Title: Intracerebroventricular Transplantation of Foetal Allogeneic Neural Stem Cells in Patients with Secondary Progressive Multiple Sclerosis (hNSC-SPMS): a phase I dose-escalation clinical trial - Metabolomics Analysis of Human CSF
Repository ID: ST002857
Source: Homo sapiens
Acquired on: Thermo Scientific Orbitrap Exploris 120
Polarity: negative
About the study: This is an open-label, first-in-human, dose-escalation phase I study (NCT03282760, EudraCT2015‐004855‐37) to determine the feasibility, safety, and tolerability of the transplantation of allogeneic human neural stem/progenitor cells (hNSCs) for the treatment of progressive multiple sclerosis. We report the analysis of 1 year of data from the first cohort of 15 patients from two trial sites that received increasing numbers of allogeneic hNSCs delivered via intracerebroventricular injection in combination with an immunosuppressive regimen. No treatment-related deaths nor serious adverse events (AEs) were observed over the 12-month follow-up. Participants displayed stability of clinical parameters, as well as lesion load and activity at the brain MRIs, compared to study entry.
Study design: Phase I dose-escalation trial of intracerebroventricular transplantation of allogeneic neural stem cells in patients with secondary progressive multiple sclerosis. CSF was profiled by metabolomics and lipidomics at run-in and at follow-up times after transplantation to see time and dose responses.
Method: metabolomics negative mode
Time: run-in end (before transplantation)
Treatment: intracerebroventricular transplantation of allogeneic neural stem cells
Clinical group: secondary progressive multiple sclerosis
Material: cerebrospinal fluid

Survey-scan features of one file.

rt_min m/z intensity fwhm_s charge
1.89 327.164 1.6e5 1 -
1.89 522.138 1.1e5 16 -
1.89 141.092 1.1e5 2 -
1.89 322.119 1.1e5 1 -
1.89 300.135 1.0e5 1 -
1.89 278.153 9.9e4 1 -
1.89 271.155 8.7e4 8 -
1.89 403.234 8.2e4 2 -
1.89 227.004 7.5e4 1 -
1.89 129.092 9.4e5 1 -
1.89 262.098 3.4e5 1 -
1.89 321.081 3.3e5 5 -
1.89 264.158 1.3e5 1 -
1.89 279.048 1.1e5 5 -
1.89 263.129 7.0e4 2 -
1.90 320.190 2.4e5 1 -
1.90 338.060 1.4e5 5 -
1.90 297.065 9.5e4 6 -
1.90 387.202 7.8e4 2 -
1.90 253.144 3.6e5 1 -
1.90 91.022 2.2e5 1 -
1.90 209.155 1.1e5 1 -
1.90 587.307 1.0e5 2 -
1.90 314.083 7.2e4 5 -
1.90 209.004 6.7e4 8 -
1.91 199.134 2.8e5 5 1
1.91 521.137 2.7e5 20 -
1.91 366.222 1.2e5 2 -
1.91 295.138 9.4e4 2 -
1.91 207.106 6.8e5 5 -
1.91 135.045 3.8e5 2 1
1.91 218.082 3.4e5 1 -
1.91 136.017 3.2e5 1 -
1.91 243.160 3.1e5 1 1
1.91 341.179 1.0e5 2 -
1.91 317.161 7.4e4 4 -
1.91 263.132 6.5e4 1 -
1.91 182.989 3.7e5 2 -
1.91 283.137 1.8e5 2 -
1.91 222.067 8.7e4 7 -
1.91 403.306 7.2e4 5 -
1.91 358.993 6.5e4 1 -
1.92 279.013 1.1e6 1 -
1.92 301.006 1.1e6 1 -
1.92 301.060 9.3e5 1 -
1.92 305.031 9.1e5 1 -
1.92 278.015 4.2e5 1 -
1.92 288.044 2.5e5 1 -
1.92 289.041 2.3e5 3 -
1.92 116.973 2.0e5 8 -
1.92 303.003 1.3e5 2 -
1.92 298.046 1.3e5 1 -
1.92 127.001 1.3e6 22 -
1.92 126.965 6.5e5 12 -
1.92 373.045 3.4e5 2 -
1.92 315.058 3.0e5 1 -
1.92 323.042 2.9e5 2 -
1.92 313.114 2.2e5 8 -
1.92 375.024 2.0e5 1 -
1.92 194.906 1.2e5 8 -
1.92 160.936 1.1e5 17 -
1.92 317.037 1.1e5 2 -
1.92 282.995 9.1e4 2 -
1.92 162.104 8.5e4 9 -
1.93 91.022 4.9e5 2 -
1.93 212.046 4.5e5 1 -
1.93 74.991 2.2e5 1 -
1.93 355.011 1.8e5 2 -
1.93 102.957 1.7e5 8 -
1.93 317.197 1.4e5 1 -
1.93 359.187 1.2e5 2 -
1.93 247.031 1.1e5 1 -
1.93 150.009 1.3e6 1 -
1.93 168.037 6.4e5 1 -
1.93 353.014 5.3e5 2 -
1.93 309.138 3.2e5 1 -
1.93 309.153 2.7e5 2 -
1.93 235.119 1.8e5 1 -
1.93 380.033 1.2e5 2 -
1.93 641.091 1.0e5 4 -
1.93 143.071 8.9e4 28 -
1.93 251.129 8.9e4 3 -
1.93 655.159 8.4e4 2 -
1.94 262.098 8.9e5 1 -
1.94 307.159 6.8e5 1 -
1.94 237.062 6.4e5 1 -
1.94 89.024 6.0e5 6 -
1.94 80.917 4.8e5 77 -
1.94 359.065 4.6e5 8 -
1.94 365.140 2.0e5 2 -
1.94 160.038 1.6e5 5 -
1.94 181.087 1.0e5 3 -
1.94 167.836 8.9e4 3 -
1.94 315.145 8.9e4 7 -
1.94 117.056 7.2e4 4 -
1.94 105.955 6.8e4 12 -
1.94 113.061 6.6e4 8 -
1.94 283.119 6.5e4 3 -
1.94 181.036 6.0e5 1 -
1.94 347.151 3.7e5 1 -
1.94 329.197 3.3e5 2 -
1.94 136.863 3.2e5 3 -
1.94 144.045 3.0e5 2 -
1.94 177.041 2.1e5 1 -
1.94 350.125 1.6e5 1 -
1.94 375.166 1.5e5 2 -
1.94 101.061 1.3e5 10 -
1.94 193.087 1.1e5 3 -
1.94 94.981 9.5e4 11 -
1.94 115.004 8.0e4 4 -
1.94 257.103 6.6e4 7 -
1.95 287.044 1.3e6 1 -
1.95 279.013 1.1e6 1 -
1.95 291.016 9.3e5 2 -
1.95 300.026 9.0e5 3 1
1.95 301.023 6.4e5 3 -
1.95 301.060 6.4e5 1 -
1.95 447.064 6.3e5 1 -
1.95 226.007 6.2e5 1 -
1.95 601.323 4.1e5 1 1
1.95 227.022 3.2e5 2 -
1.95 333.135 3.2e5 1 -
1.95 227.041 2.1e5 1 -
1.95 167.020 1.8e5 2 -
1.95 169.087 1.7e5 2 -
1.95 74.990 1.5e5 2 -
1.95 165.837 1.4e5 2 -
1.95 345.050 1.3e5 9 -
1.95 366.217 1.3e5 2 -
1.95 227.202 1.2e5 16 -
1.95 228.991 1.1e5 10 -
1.95 187.098 9.9e4 3 -
1.95 280.012 1.6e5 2 -
1.95 377.004 1.0e5 2 -
1.95 523.134 1.0e5 4 -
1.95 298.119 7.9e4 3 -
1.96 182.989 1.7e5 1 -
1.96 295.086 1.5e5 7 -
1.96 143.108 6.6e5 1 -
1.96 366.221 2.7e5 2 -
1.96 253.093 2.6e5 5 -
1.96 156.991 2.4e5 16 -
1.96 201.150 1.7e5 2 -
1.96 271.155 1.0e5 2 -
1.96 401.218 7.7e4 2 -
1.96 207.106 7.4e5 7 1
1.96 323.169 2.6e5 2 -
1.96 235.065 2.3e5 1 -
1.96 155.071 1.5e5 2 -
1.96 329.233 1.3e5 3 -
1.96 335.021 1.1e5 4 -
1.96 325.166 9.3e4 1 -
1.96 261.080 8.8e4 5 -
1.97 287.044 1.1e6 1 -
1.97 237.098 1.1e6 10 1
1.97 393.172 6.8e5 1 1
1.97 123.902 5.8e5 4 -
1.97 379.156 4.7e5 2 1
1.97 150.989 4.3e5 1 -
1.97 226.987 3.9e5 1 -
1.97 369.127 3.8e5 1 1
1.97 167.837 2.4e5 2 -
1.97 421.223 2.2e5 1 -
1.97 256.192 2.1e5 1 -
1.97 395.151 2.1e5 1 -
1.97 288.044 2.0e5 1 -
1.97 396.146 1.7e5 1 -
1.97 163.840 1.7e5 1 -
1.97 183.012 1.2e5 2 -
1.97 310.733 1.1e5 8 -
1.97 138.020 9.9e5 1 -
1.97 300.026 1.9e5 1 -
1.97 171.832 8.9e4 3 -
1.98 299.026 1.1e6 1 -
1.98 283.104 2.5e5 7 -
1.98 212.835 2.4e5 6 -
1.98 149.945 2.2e5 12 -
1.98 305.216 8.5e5 1 1
1.98 222.121 8.0e5 11 -
1.98 168.030 4.2e5 2 -
1.98 312.731 1.7e5 4 -
1.98 103.957 1.6e5 4 -
1.98 445.296 1.3e5 1 -
1.99 161.100 1.0e6 6 -
1.99 89.024 4.5e5 8 -
1.99 214.833 2.4e5 6 -
1.99 253.075 2.3e5 1 -
1.99 337.184 1.8e5 2 -
1.99 156.067 1.5e5 2 -
1.99 332.174 1.1e5 2 -
1.99 216.830 8.6e4 6 -
1.99 125.900 2.6e5 9 -
1.99 190.051 9.6e4 1 -
2.00 223.798 1.3e6 9 -
2.00 407.187 7.3e5 1 1
2.00 225.796 6.4e5 9 -
2.00 123.902 6.0e5 8 -
2.00 147.947 4.2e5 10 -
2.00 383.143 4.2e5 2 1
2.00 167.837 3.4e5 1 -
2.00 443.066 1.6e5 1 -
2.00 409.167 1.6e5 1 -
2.00 410.162 1.5e5 2 -
2.00 127.897 1.3e5 8 -
2.00 331.213 1.1e5 2 -
2.00 425.110 1.0e5 1 -
2.00 171.832 9.6e4 3 -
2.00 239.023 9.3e4 2 -
2.00 465.102 8.2e4 1 -
2.00 303.182 8.1e4 4 -
2.00 114.936 6.7e4 5 -
2.00 343.177 6.5e4 4 -
2.00 221.801 1.1e6 9 -
2.00 150.002 7.7e5 1 -
2.00 257.176 5.3e5 2 -
2.00 227.794 2.0e5 8 -
2.00 314.729 1.2e5 5 -
2.00 238.877 9.0e4 8 -
2.01 323.190 1.1e6 1 -
2.01 441.253 8.8e5 1 -
2.01 199.134 6.3e5 2 1
2.01 238.098 1.1e5 8 -
2.01 273.075 1.0e5 10 -
2.01 271.192 8.1e4 2 -
2.01 167.071 7.2e4 5 -
2.01 375.257 6.9e4 1 -
2.01 318.036 7.6e5 1 -
2.01 355.011 7.5e5 1 -
2.01 161.046 7.4e5 1 -
2.01 319.034 5.6e5 1 -
2.01 275.114 5.3e5 2 -
2.01 378.057 4.9e5 1 -
2.01 261.098 4.7e5 2 -
2.01 380.033 4.0e5 1 -
2.01 485.279 3.9e5 1 -
2.01 379.055 3.4e5 1 -
2.01 354.013 3.4e5 1 -
2.01 364.041 2.9e5 1 -
2.01 415.234 2.2e5 1 -
2.01 321.120 2.0e5 2 -
2.01 365.039 1.9e5 1 -
2.01 226.987 1.4e5 1 -
2.01 269.176 1.2e5 2 -
2.01 269.212 1.2e5 4 -
2.01 171.139 1.1e5 26 -
2.01 573.330 1.0e5 1 -
2.01 314.083 9.8e4 3 -
2.01 172.958 9.7e4 1 -
2.01 329.288 3.5e5 9 1
2.01 302.005 3.1e5 1 -
2.01 111.045 8.3e4 1 -
2.01 431.032 8.2e4 3 -
2.02 179.986 1.2e6 1 -
2.02 367.216 7.1e5 2 1
2.02 708.349 4.3e5 1 3
2.02 403.197 3.0e5 2 -
2.02 336.982 2.4e5 1 -
2.02 303.003 2.3e5 1 -
2.02 241.108 2.1e5 1 -
2.02 313.042 1.7e5 2 -
2.02 463.113 1.7e5 15 -
2.02 389.182 8.1e4 1 -
2.02 409.236 8.0e4 2 -
2.02 214.153 6.7e4 4 -
2.02 307.195 1.1e6 1 1
2.02 286.202 1.1e6 1 -
2.02 421.203 4.3e5 1 -
2.02 169.087 3.3e5 1 -
2.02 226.181 2.7e5 1 -
2.02 397.158 2.6e5 2 1
2.02 291.160 2.2e5 2 -
2.02 272.187 2.0e5 1 -
2.02 358.993 1.7e5 2 -
2.02 211.134 1.5e5 2 -
2.02 319.232 9.4e4 2 -
2.02 449.043 8.2e4 2 -
2.03 300.026 5.4e5 3 -
2.03 237.044 4.8e5 1 -
2.03 335.117 3.6e5 1 -
2.03 236.106 1.4e5 1 -
2.03 445.296 1.4e5 2 -
2.03 417.156 1.2e5 2 -
2.03 395.138 9.9e4 1 -
2.03 316.075 4.2e5 1 -
2.03 335.135 3.7e5 2 -
2.03 285.171 3.5e5 2 -
2.03 167.020 2.9e5 2 -
2.03 277.130 2.8e5 1 -
2.03 259.119 2.7e5 1 -
2.03 302.059 2.0e5 2 -
2.03 455.268 1.3e5 1 -
2.03 445.138 8.9e4 7 -
2.03 238.044 8.5e4 2 -
2.03 593.373 6.6e4 2 -
2.04 270.207 7.4e5 1 -
2.04 180.957 5.5e5 10 -
2.04 371.138 4.6e5 7 -
2.04 291.031 2.2e5 1 -
2.04 98.907 1.2e5 5 -
2.04 165.056 1.1e5 2 -
2.04 242.038 1.1e5 2 -
2.04 361.223 9.9e4 2 -
2.04 327.218 7.2e4 2 -
2.04 381.232 1.2e6 1 -
2.04 374.044 7.3e5 2 -
2.04 158.061 7.3e5 1 1
2.04 375.042 5.7e5 2 -
2.04 277.145 5.6e5 2 -
2.04 136.863 5.1e5 6 -
2.04 427.032 4.6e5 2 1
2.04 146.966 2.7e5 12 -
2.04 433.012 1.7e5 2 -
2.04 818.591 1.4e5 5 -
2.04 391.056 1.3e5 2 -
2.04 454.051 1.3e5 4 -
2.04 158.910 1.1e5 4 -
2.04 227.129 9.1e4 5 -
2.04 611.384 7.5e4 4 -
2.04 509.261 7.2e4 2 -
2.04 118.970 6.5e4 8 -
2.05 417.211 8.1e5 1 1
2.05 311.117 2.5e5 9 -
2.05 175.076 1.8e5 3 -
2.05 195.103 7.5e4 2 -
2.05 430.182 6.8e4 4 -
2.05 163.076 1.1e6 1 1
2.05 152.035 4.5e5 2 -
2.05 270.079 3.7e5 1 -
2.05 357.123 2.4e5 6 -
2.05 65.015 1.9e5 4 -
2.05 419.283 1.5e5 5 -
2.05 243.160 1.4e5 2 -
2.05 265.093 1.3e5 2 -
2.05 367.223 1.2e5 7 -
2.05 121.944 9.4e4 5 -
2.05 85.030 7.8e4 8 -
2.05 275.114 1.1e6 1 1
2.05 215.165 9.3e5 1 -
2.05 425.258 5.3e5 1 -
2.05 316.075 4.2e5 1 -
2.05 227.165 3.9e5 1 -
2.05 283.050 2.6e5 2 -
2.05 191.071 1.5e5 3 -
2.05 171.832 1.5e5 3 -
2.05 333.102 1.3e5 1 -
2.05 269.889 1.3e5 6 -
2.05 345.228 1.2e5 2 -
2.05 241.003 1.1e5 1 -
2.05 917.478 7.5e4 2 -
2.05 384.176 7.5e4 6 -
2.06 255.055 1.3e6 1 -
2.06 357.014 5.5e5 3 -
2.06 469.283 3.2e5 2 1
2.06 92.928 2.4e5 6 -
2.06 114.934 1.8e5 16 -
2.06 411.001 1.7e5 1 -
2.06 239.023 1.2e5 2 -
2.06 285.207 1.1e5 5 -
2.06 501.111 7.8e4 4 -
2.06 571.312 7.5e4 2 -
2.06 810.530 6.7e4 3 -
2.06 489.278 4.6e5 1 -
2.06 156.912 3.5e5 5 -
2.06 177.056 3.1e5 2 -
2.06 329.233 1.6e5 1 -
2.06 397.061 1.6e5 2 -
2.06 431.228 1.3e5 3 -
2.06 183.103 9.3e4 3 -
2.06 497.129 8.9e4 8 -
2.06 236.879 8.9e4 9 -
2.06 857.675 8.7e4 3 -
2.06 403.270 7.4e4 5 -
2.06 819.595 6.9e4 5 -
2.07 305.031 1.0e6 1 -
2.07 352.033 1.0e6 1 1
2.07 378.053 7.5e5 2 -
2.07 301.041 6.1e5 1 -
2.07 291.016 5.7e5 1 -
2.07 289.073 5.5e5 1 -
2.07 417.322 4.3e5 12 -
2.07 247.843 4.2e5 4 -
2.07 632.123 3.7e5 1 -
2.07 379.050 3.2e5 2 1
2.07 390.295 2.3e5 8 -
2.07 355.028 2.2e5 2 -
2.07 371.066 1.4e5 2 -
2.07 429.051 1.4e5 2 -
2.07 383.045 1.3e5 1 -
2.07 378.294 8.4e4 6 -
2.07 253.144 7.4e4 3 -
2.07 447.064 7.3e4 3 -
2.07 74.990 6.8e4 1 -
2.07 803.197 6.7e4 3 -
2.07 134.865 1.3e6 36 -
2.07 237.150 1.1e6 2 1
2.07 229.181 8.4e5 1 -
2.07 283.264 7.0e5 12 -
2.07 473.403 3.6e5 3 -
2.07 120.032 3.3e5 38 -
2.07 871.691 2.3e5 6 -
